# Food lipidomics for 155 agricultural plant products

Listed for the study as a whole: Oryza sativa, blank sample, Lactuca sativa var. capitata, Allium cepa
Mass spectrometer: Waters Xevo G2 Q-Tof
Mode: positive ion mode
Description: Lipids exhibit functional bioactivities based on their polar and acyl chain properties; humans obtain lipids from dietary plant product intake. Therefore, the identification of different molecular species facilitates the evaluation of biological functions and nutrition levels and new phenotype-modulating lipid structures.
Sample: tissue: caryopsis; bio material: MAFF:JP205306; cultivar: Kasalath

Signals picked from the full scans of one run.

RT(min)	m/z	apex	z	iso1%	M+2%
0.89	304.1668	8.8e2	-	-	-
0.89	274.1636	8.7e2	-	-	-
0.89	246.1392	8.4e2	-	-	-
0.89	237.1835	6.7e2	-	-	-
0.89	195.1127	6.3e2	-	-	-
0.90	318.1943	1.0e3	-	-	-
0.90	239.1304	9.2e2	-	-	-
0.90	237.1531	8.2e2	-	-	-
0.90	193.1441	7.5e2	-	-	-
0.90	223.1287	6.8e2	-	-	-
0.91	255.1588	1.7e3	-	-	-
0.91	239.1263	1.1e3	-	-	-
0.91	285.1703	8.2e2	-	-	-
0.91	269.1418	1.1e3	-	-	-
0.91	244.1487	1.1e3	-	-	-
0.91	188.9557	1.0e3	-	-	-
0.91	271.1528	9.1e2	-	-	-
0.91	245.1372	6.1e2	-	-	-
0.91	237.1810	6.0e2	-	-	-
0.92	246.1699	9.5e2	-	-	-
0.92	288.1820	1.1e3	-	-	-
0.92	137.0963	6.7e2	-	-	-
0.92	195.1377	1.0e3	-	-	-
0.92	185.1235	7.9e2	-	-	-
0.92	311.1890	6.9e2	-	-	-
0.92	253.2169	6.0e2	-	-	-
0.93	251.1889	1.5e3	-	-	-
0.93	225.1454	7.2e2	-	-	-
0.93	197.1177	1.1e3	-	-	-
0.93	187.0989	6.8e2	-	-	-
0.93	280.1625	5.9e2	-	-	-
0.94	251.1832	1.4e3	-	-	-
0.94	241.1429	1.1e3	-	-	-
0.94	244.1584	1.1e3	-	-	-
0.94	193.1210	7.8e2	-	-	-
0.94	134.1165	7.0e2	-	-	-
0.94	229.1393	1.6e3	-	-	-
0.94	283.1468	1.2e3	-	-	-
0.94	139.0413	7.4e2	-	-	-
0.94	239.1982	6.5e2	-	-	-
0.95	199.0962	8.7e2	-	-	-
0.95	251.1656	7.0e2	-	-	-
0.95	225.1501	5.9e2	-	-	-
0.95	193.1246	1.0e3	-	-	-
0.95	227.2022	8.6e2	-	-	-
0.95	245.1403	6.6e2	-	-	-
0.95	183.1391	6.6e2	-	-	-
0.95	253.1862	6.4e2	-	-	-
0.95	171.1490	1.2e3	-	-	-
0.95	274.1681	8.1e2	-	-	-
0.96	302.1976	6.0e2	-	-	-
0.96	260.1495	1.1e3	-	-	-
0.96	119.0915	8.2e2	-	-	-
0.97	195.1258	1.2e3	-	-	-
0.97	115.0763	1.1e3	-	-	-
0.97	181.1210	7.6e2	-	-	-
0.97	255.1233	7.4e2	-	-	-
0.97	197.1550	7.4e2	-	-	-
0.98	246.1712	1.1e3	-	-	-
0.98	169.1221	9.8e2	-	-	-
0.98	276.1872	8.4e2	-	-	-
0.98	209.1172	1.2e3	-	-	-
0.98	244.1572	1.0e3	-	-	-
0.98	139.0752	8.0e2	-	-	-
0.98	269.1737	7.6e2	-	-	-
0.98	155.0689	6.9e2	-	-	-
0.98	318.1896	6.4e2	-	-	-
0.99	228.1978	1.6e3	-	-	-
0.99	267.1271	8.4e2	-	-	-
0.99	346.2290	6.2e2	-	-	-
0.99	229.1086	6.1e2	-	-	-
1.00	215.1299	9.4e2	-	-	-
1.00	255.1609	1.4e3	-	-	-
1.00	245.1384	7.1e2	-	-	-
1.00	318.1937	6.5e2	-	-	-
1.00	271.1900	5.9e2	-	-	-
1.01	139.0489	1.0e3	-	-	-
1.01	185.1194	1.0e3	-	-	-
1.01	153.0917	9.0e2	-	-	-
1.02	285.1706	6.8e2	-	-	-
1.02	267.1231	6.6e2	-	-	-
1.03	294.2088	1.2e3	-	-	-
1.03	295.1947	6.2e2	-	-	-
1.03	257.2108	6.1e2	-	-	-
1.03	211.0991	9.8e2	-	-	-
1.03	103.9564	9.3e2	-	-	-
1.03	243.1230	6.7e2	-	-	-
1.03	274.1649	1.2e3	-	-	-
1.03	167.1064	1.2e3	-	-	-
1.03	391.2841	1.1e3	-	-	-
1.03	253.1779	8.9e2	-	-	-
1.03	297.2406	6.3e2	-	-	-
1.04	269.2467	1.0e3	-	-	-
1.04	246.1685	9.5e2	-	-	-
1.04	271.1542	8.5e2	-	-	-
1.04	280.1630	6.4e2	-	-	-
1.04	125.0974	6.4e2	-	-	-
1.05	267.1570	1.7e3	-	-	-
1.05	201.1137	1.2e3	-	-	-
1.05	288.1849	1.1e3	-	-	-
